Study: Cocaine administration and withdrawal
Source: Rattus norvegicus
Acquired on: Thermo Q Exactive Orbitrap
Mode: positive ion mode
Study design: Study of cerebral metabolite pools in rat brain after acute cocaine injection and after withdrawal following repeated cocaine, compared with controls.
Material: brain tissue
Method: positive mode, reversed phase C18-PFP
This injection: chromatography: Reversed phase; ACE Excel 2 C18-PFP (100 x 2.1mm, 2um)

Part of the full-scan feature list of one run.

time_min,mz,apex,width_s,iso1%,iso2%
0.73,446.0,7.6e4,2,-,-
0.73,328.1,7.5e4,2,16,15
0.73,666.8,7.3e4,2,-,-
0.73,796.7,6.3e4,3,29,-
0.73,698.9,6.1e4,2,32,-
0.73,954.2,5.3e4,2,29,28
0.73,272.3,5.2e4,3,-,-
0.73,342.1,3.9e4,3,-,-
0.74,701.7,8.9e4,3,26,-
0.74,787.8,4.3e4,2,-,-
0.74,954.6,4.2e4,3,37,-
0.74,879.6,4.0e4,3,-,-
0.74,434.7,3.5e4,2,-,-
0.75,288.0,9.9e4,2,-,-
0.75,207.2,7.8e4,3,-,-
0.75,176.1,7.7e4,3,-,-
0.75,213.9,7.1e4,3,-,-
0.75,643.7,3.0e4,3,25,-
0.75,944.4,5.4e4,3,-,-
0.75,213.1,3.6e4,3,-,-
0.76,846.7,5.9e4,2,46,27
0.76,612.6,3.9e4,4,-,-
0.76,863.7,3.6e4,1,-,-
0.76,337.1,2.9e4,3,-,-
0.76,206.5,2.8e4,2,-,-
0.77,161.1,5.4e4,4,-,-
0.77,238.1,5.4e4,8,-,-
0.78,676.8,7.5e4,5,32,-
0.78,473.8,3.0e4,2,-,-
0.78,190.1,1.3e5,3,-,-
0.79,301.9,8.0e4,6,-,-
0.79,247.1,6.8e4,3,-,-
0.79,266.1,6.6e4,2,18,-
0.79,235.2,5.0e4,2,-,-
0.79,596.7,3.7e4,2,47,26
0.79,369.7,3.5e4,2,-,-
0.80,198.1,1.2e5,4,-,-
0.80,426.9,1.2e5,2,-,-
0.80,606.1,8.2e4,2,-,-
0.80,276.2,4.2e4,4,-,-
0.80,555.7,4.0e4,2,33,-
0.80,155.1,3.2e4,9,-,-
0.80,508.3,1.3e5,2,-,-
0.80,606.7,9.4e4,2,29,12
0.80,526.8,2.9e4,2,54,-
0.81,856.5,8.7e4,2,33,10
0.81,114.2,6.9e4,13,-,-
0.82,775.6,1.0e5,3,26,-
0.82,429.0,7.3e4,2,-,-
0.82,757.8,4.3e4,4,-,-
0.82,325.0,7.5e4,3,-,-
0.82,184.4,6.3e4,8,-,-
0.82,342.8,4.5e4,3,-,-
0.82,990.9,4.4e4,2,26,17
0.83,203.1,9.2e4,2,-,-
0.83,168.1,8.8e4,2,-,-
0.83,485.9,8.7e4,2,-,-
0.83,678.9,8.4e4,2,24,-
0.83,343.1,7.2e4,8,-,-
0.83,311.2,3.8e4,3,-,-
0.83,503.4,2.9e4,4,-,-
0.84,503.9,1.0e5,4,-,-
0.84,577.4,3.6e4,2,-,-
0.84,306.1,7.0e4,2,21,-
0.84,224.1,2.9e4,8,-,-
0.85,124.3,1.1e5,11,-,-
0.85,123.1,7.8e4,3,-,-
0.85,189.1,2.9e4,3,-,-
0.86,212.1,6.6e4,2,-,-
0.87,295.1,6.1e4,2,-,-
0.87,391.0,2.9e4,4,22,-
0.88,351.2,5.7e4,3,18,-
0.88,196.0,2.8e4,3,-,-
0.88,296.3,2.7e4,3,-,-
0.89,129.2,1.0e5,2,-,-
0.89,683.3,9.5e4,3,-,-
0.89,130.2,6.5e4,2,-,-
0.89,764.7,1.1e5,2,27,13
0.89,648.8,8.4e4,2,28,9
0.89,135.1,5.1e4,4,-,-
0.90,267.2,5.8e4,2,22,-
0.90,109.5,4.2e4,6,-,-
0.90,103.2,3.7e4,13,-,-
0.92,186.1,9.7e4,9,-,-
0.92,143.2,4.1e4,5,-,-
0.92,249.1,6.8e4,3,-,-
0.92,212.1,3.6e4,2,-,-
0.93,368.8,2.8e4,3,-,-
0.93,514.8,2.7e4,3,-,-
0.94,231.2,4.0e4,3,-,-
0.94,416.1,4.0e4,3,-,-
0.94,194.2,3.5e4,3,-,-
0.94,141.2,5.9e4,2,-,-
0.94,256.2,4.5e4,2,-,-
0.94,348.2,3.9e4,2,21,8
0.95,648.7,6.5e4,2,26,-
0.95,154.1,5.5e4,2,-,-
0.95,720.0,3.6e4,2,35,14
0.96,207.1,7.1e4,2,-,-
0.96,456.0,2.9e4,2,39,-
0.96,247.2,2.9e4,3,-,-
0.97,534.1,7.2e4,2,-,-
0.97,209.2,5.7e4,4,-,-
0.97,178.0,9.5e4,3,-,-
0.98,361.1,4.5e4,3,-,-
0.98,388.8,4.2e4,3,28,-
0.99,360.3,9.0e4,2,-,-
0.99,318.9,3.9e4,3,-,-
0.99,311.9,1.2e5,2,20,-
1.00,212.1,8.7e4,2,-,-
1.00,195.0,5.2e4,2,-,-
1.00,425.0,3.6e4,2,30,-
1.00,238.1,3.6e4,2,-,-
1.00,311.3,2.8e4,3,-,-
1.01,265.1,7.8e4,2,24,-
1.01,157.2,5.4e4,2,-,-
1.01,242.8,5.1e4,2,-,-
1.02,946.1,1.1e5,2,34,17
1.02,810.7,4.5e4,2,-,-
1.02,219.1,4.4e4,3,-,-
1.02,830.8,1.1e5,4,-,-
1.02,848.7,3.3e4,2,-,-
1.02,487.8,3.2e4,3,-,-
1.03,845.3,1.1e5,4,-,-
1.03,148.1,7.6e4,3,-,-
1.03,926.8,5.5e4,5,-,-
1.03,882.1,5.1e4,4,-,-
1.03,837.4,5.0e4,2,80,-
1.04,217.1,1.0e5,2,-,-
1.04,104.2,5.2e4,3,-,-
1.05,113.1,1.2e5,2,-,-
1.05,182.0,3.5e4,7,-,-
1.05,245.1,8.1e4,2,-,-
1.05,180.2,4.6e4,7,-,-
1.05,855.7,4.3e4,3,-,-
1.06,145.1,8.4e4,26,-,-
1.06,810.8,8.3e4,3,32,-
1.06,856.5,4.6e4,5,36,20
1.06,162.3,4.3e4,3,-,-
1.06,454.1,3.7e4,2,-,-
1.06,831.9,3.2e4,4,-,-
1.07,641.7,4.7e4,2,28,-
1.08,168.2,9.8e4,3,-,-
1.08,204.2,6.2e4,2,-,-
1.09,203.2,8.7e4,2,-,-
1.09,252.3,6.6e4,2,13,-
1.09,324.2,5.8e4,2,31,-
1.09,167.0,5.6e4,7,-,-
1.09,261.8,5.3e4,2,19,-
1.09,192.2,4.2e4,2,-,-
1.09,230.0,3.9e4,2,-,-
1.11,332.0,3.6e4,2,-,-
1.11,851.7,3.2e4,2,-,-
1.11,927.9,2.8e4,1,-,-
1.11,352.8,8.7e4,2,25,-
1.11,371.1,4.0e4,2,-,-
1.11,849.3,4.0e4,2,-,-
1.11,838.3,3.3e4,3,-,-
1.11,995.6,3.2e4,1,-,-
1.11,935.6,3.1e4,2,17,-
1.11,521.6,2.9e4,2,-,-
1.11,857.4,2.9e4,2,-,-
1.11,843.7,2.9e4,1,-,-
1.11,918.6,2.9e4,1,-,-
1.12,176.1,1.3e5,1,-,-
1.12,839.8,7.4e4,2,-,-
1.12,840.6,6.4e4,1,76,-
1.12,838.8,4.6e4,4,-,-
1.12,933.2,4.0e4,2,44,-
1.12,981.2,3.3e4,3,-,-
1.12,655.6,5.4e4,2,-,-
1.12,999.7,3.1e4,2,-,-
1.13,503.9,1.0e5,3,-,-
1.13,107.2,7.2e4,2,-,-
1.13,136.2,6.1e4,2,-,-
1.13,304.1,5.9e4,2,-,-
1.13,909.1,4.7e4,2,-,-
1.13,213.0,3.9e4,4,-,-
1.13,320.4,3.0e4,3,-,-
1.14,984.0,8.0e4,2,-,-
1.14,301.7,7.1e4,2,-,-
1.14,327.8,6.6e4,3,-,-
1.14,824.2,5.9e4,1,-,-
1.14,823.1,3.7e4,2,-,-
1.14,916.3,3.2e4,3,80,-
1.14,988.3,2.8e4,2,-,-
1.14,533.7,7.2e4,2,-,-
1.14,485.6,6.7e4,1,-,-
1.14,982.2,4.5e4,1,80,-
1.14,989.4,3.1e4,2,-,-
1.15,990.2,1.0e5,3,-,-
1.15,261.2,7.5e4,3,-,-
1.15,286.0,4.4e4,2,-,-
1.15,288.9,3.8e4,2,-,-
1.16,258.1,8.4e4,1,-,-
1.16,250.1,7.0e4,2,20,-
1.16,415.7,4.5e4,2,-,-
1.16,215.2,4.1e4,2,-,-
1.16,262.2,3.5e4,2,-,-
1.16,275.2,2.8e4,2,26,29
